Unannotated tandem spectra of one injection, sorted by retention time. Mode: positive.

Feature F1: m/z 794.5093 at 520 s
<pre>
{108.0855, 2%}
{115.0725, 2%}
{117.0892, 3%}
{175.1315, 2%}
{389.2477, 2%}
{747.8175, 2%}
{753.4539, 3%}
{765.5123, 2%}
{766.4974, 2%}
{794.5079, 100%}
</pre>

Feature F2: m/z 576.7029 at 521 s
<pre>
{87.0623, 10%}
{90.0649, 8%}
{166.0818, 7%}
{347.2002, 7%}
{349.1848, 14%}
{447.2841, 13%}
{476.2902, 9%}
{563.3687, 18%}
{571.5064, 8%}
{576.6977, 100%}
</pre>

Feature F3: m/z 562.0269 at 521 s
<pre>
{117.0900, 7%}
{186.1230, 9%}
{197.1127, 7%}
{371.2343, 7%}
{447.2925, 9%}
{467.2989, 6%}
{483.7954, 7%}
{505.3247, 6%}
{559.3304, 6%}
{562.0244, 100%}
</pre>

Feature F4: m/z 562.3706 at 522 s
<pre>
{103.0388, 30%}
{117.0919, 20%}
{133.0856, 26%}
{313.2000, 18%}
{389.2469, 17%}
{519.3170, 18%}
{539.8469, 17%}
{559.3501, 23%}
{559.3913, 20%}
{562.3720, 100%}
</pre>

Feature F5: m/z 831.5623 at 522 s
<pre>
{108.0824, 4%}
{115.0747, 3%}
{175.1324, 6%}
{186.1254, 4%}
{389.2531, 4%}
{409.2693, 3%}
{447.2971, 4%}
{505.3468, 3%}
{828.5403, 4%}
{831.5599, 100%}
</pre>

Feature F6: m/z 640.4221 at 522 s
<pre>
{177.1148, 7%}
{314.2005, 7%}
{368.1957, 5%}
{505.3443, 10%}
{571.8691, 6%}
{580.7193, 5%}
{586.0654, 6%}
{598.3477, 6%}
{638.7379, 7%}
{640.4207, 100%}
</pre>

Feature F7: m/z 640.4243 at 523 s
<pre>
{177.1122, 7%}
{375.2294, 6%}
{389.2523, 6%}
{447.3061, 5%}
{505.3462, 6%}
{585.7319, 5%}
{637.4064, 5%}
{637.7441, 7%}
{638.3890, 6%}
{640.4221, 100%}
</pre>

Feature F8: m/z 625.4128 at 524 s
<pre>
{389.2565, 7%}
{447.2961, 7%}
{476.0041, 7%}
{498.2962, 7%}
{540.0118, 11%}
{622.0355, 82%}
{622.7230, 17%}
{623.0388, 24%}
{623.3907, 10%}
{625.4119, 100%}
</pre>

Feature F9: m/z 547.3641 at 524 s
<pre>
{87.0457, 16%}
{115.0725, 19%}
{117.0919, 32%}
{215.1367, 16%}
{226.1233, 16%}
{240.9206, 21%}
{319.1820, 19%}
{377.2194, 20%}
{545.3603, 20%}
{547.3626, 100%}
</pre>

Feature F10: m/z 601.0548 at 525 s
<pre>
{87.0436, 11%}
{108.0868, 12%}
{115.0775, 11%}
{117.0905, 14%}
{366.2360, 11%}
{419.2633, 11%}
{447.2943, 14%}
{504.3252, 17%}
{581.3798, 14%}
{601.0551, 100%}
</pre>

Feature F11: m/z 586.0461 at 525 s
<pre>
{301.1428, 12%}
{314.2023, 9%}
{319.1397, 8%}
{319.1743, 10%}
{430.2980, 9%}
{432.7551, 9%}
{490.8007, 9%}
{505.3380, 11%}
{566.7000, 9%}
{586.0450, 100%}
</pre>

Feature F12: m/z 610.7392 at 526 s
<pre>
{175.1359, 9%}
{371.2426, 8%}
{389.2549, 14%}
{437.2352, 9%}
{447.2917, 8%}
{553.3224, 8%}
{608.0499, 12%}
{608.3826, 18%}
{608.7097, 14%}
{610.7373, 100%}
</pre>

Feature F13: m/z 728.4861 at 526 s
<pre>
{175.1350, 2%}
{389.2177, 2%}
{389.2603, 1%}
{593.3848, 1%}
{699.4821, 3%}
{699.9849, 4%}
{700.4855, 3%}
{703.4620, 2%}
{703.7975, 2%}
{728.4838, 100%}
</pre>

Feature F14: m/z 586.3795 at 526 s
<pre>
{117.0905, 8%}
{305.1588, 7%}
{331.2138, 7%}
{367.2165, 9%}
{403.2327, 9%}
{447.2972, 10%}
{461.2744, 7%}
{505.3305, 11%}
{561.3790, 8%}
{586.3769, 100%}
</pre>

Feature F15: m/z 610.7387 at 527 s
<pre>
{117.0908, 7%}
{491.3182, 5%}
{505.3391, 8%}
{506.3506, 5%}
{605.3920, 4%}
{608.0572, 5%}
{608.3836, 8%}
{608.7042, 7%}
{609.0427, 6%}
{610.7343, 100%}
</pre>

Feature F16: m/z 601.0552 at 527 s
<pre>
{117.0879, 18%}
{186.1252, 16%}
{313.1986, 21%}
{389.2561, 26%}
{393.2101, 19%}
{447.2940, 26%}
{505.3426, 21%}
{556.3608, 16%}
{581.7202, 17%}
{601.0534, 100%}
</pre>

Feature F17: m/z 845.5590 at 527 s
<pre>
{117.0913, 6%}
{157.1243, 3%}
{175.1342, 2%}
{186.1301, 3%}
{233.1826, 3%}
{389.2497, 2%}
{447.2954, 3%}
{449.2431, 3%}
{507.2801, 2%}
{845.5587, 100%}
</pre>

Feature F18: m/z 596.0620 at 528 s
<pre>
{99.0804, 11%}
{115.0764, 17%}
{117.0903, 12%}
{389.2568, 11%}
{447.3011, 11%}
{505.3341, 12%}
{509.2914, 10%}
{593.3736, 12%}
{593.7135, 11%}
{596.0623, 100%}
</pre>

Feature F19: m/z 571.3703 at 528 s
<pre>
{175.1376, 17%}
{184.8923, 12%}
{327.2265, 13%}
{395.2511, 12%}
{435.2387, 11%}
{439.2542, 12%}
{447.2924, 14%}
{449.2443, 13%}
{552.7121, 11%}
{571.3679, 100%}
</pre>

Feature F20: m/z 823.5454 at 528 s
<pre>
{97.0632, 2%}
{137.1070, 2%}
{175.1340, 2%}
{177.1165, 2%}
{233.1767, 2%}
{405.2078, 2%}
{521.2896, 2%}
{788.0323, 3%}
{794.5380, 2%}
{823.5439, 100%}
</pre>

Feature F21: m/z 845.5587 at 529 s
<pre>
{117.0905, 3%}
{157.1208, 2%}
{233.1747, 2%}
{333.1507, 2%}
{565.3226, 3%}
{817.0483, 3%}
{841.9195, 4%}
{842.1852, 2%}
{842.2668, 2%}
{845.5586, 100%}
</pre>

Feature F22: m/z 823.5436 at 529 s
<pre>
{108.0871, 2%}
{175.1339, 3%}
{186.1273, 1%}
{347.1693, 2%}
{447.3001, 2%}
{505.3336, 2%}
{563.3737, 2%}
{753.4636, 1%}
{766.5117, 2%}
{823.5431, 100%}
</pre>

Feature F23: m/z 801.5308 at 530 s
<pre>
{108.0860, 2%}
{117.0898, 2%}
{157.1234, 2%}
{175.1326, 2%}
{186.1272, 2%}
{233.1716, 2%}
{361.1865, 3%}
{419.2271, 2%}
{765.5231, 2%}
{801.5298, 100%}
</pre>

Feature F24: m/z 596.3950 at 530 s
<pre>
{117.0874, 3%}
{131.0718, 3%}
{313.2102, 4%}
{371.2419, 3%}
{447.2914, 5%}
{505.3337, 4%}
{564.3824, 4%}
{593.3837, 4%}
{594.7169, 3%}
{596.3923, 100%}
</pre>

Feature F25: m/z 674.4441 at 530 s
<pre>
{133.0877, 4%}
{389.2493, 6%}
{418.2481, 5%}
{609.3734, 4%}
{619.7597, 6%}
{641.4299, 8%}
{670.9568, 33%}
{671.4567, 18%}
{671.9610, 6%}
{674.4416, 100%}
</pre>

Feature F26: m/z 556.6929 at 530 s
<pre>
{97.0668, 11%}
{117.0921, 18%}
{313.1970, 10%}
{347.1688, 17%}
{389.2539, 10%}
{403.2517, 16%}
{433.2839, 10%}
{505.3340, 9%}
{537.3569, 16%}
{556.6900, 100%}
</pre>

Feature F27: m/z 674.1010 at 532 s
<pre>
{115.0762, 9%}
{117.0899, 10%}
{133.0828, 8%}
{433.2549, 9%}
{569.3089, 9%}
{670.4506, 19%}
{670.9475, 27%}
{671.4520, 24%}
{671.9496, 10%}
{674.0995, 100%}
</pre>

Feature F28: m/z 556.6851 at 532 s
<pre>
{103.0456, 22%}
{215.1387, 32%}
{226.9571, 21%}
{233.1685, 28%}
{403.2445, 23%}
{405.1983, 27%}
{429.2825, 21%}
{436.2408, 25%}
{447.2785, 27%}
{556.6874, 100%}
</pre>

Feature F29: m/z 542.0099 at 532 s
<pre>
{103.0383, 25%}
{157.1013, 18%}
{303.1764, 25%}
{331.2090, 32%}
{361.1852, 21%}
{389.2478, 16%}
{438.2807, 23%}
{477.2701, 17%}
{478.2726, 17%}
{542.0076, 100%}
</pre>

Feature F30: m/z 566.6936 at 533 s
<pre>
{115.0715, 8%}
{117.0868, 11%}
{133.0809, 8%}
{158.9604, 15%}
{300.8811, 6%}
{319.1686, 6%}
{389.2418, 8%}
{447.2824, 7%}
{505.3195, 7%}
{566.6909, 100%}
</pre>

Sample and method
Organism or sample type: Mus musculus
Mass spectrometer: maXis
Sample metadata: material: feces; treatment stage: Pre-treatment; time: d1 before treatment; method: C18 reverse phase, positive ESI LC-MS/MS; treatment: 2FL in drinking water
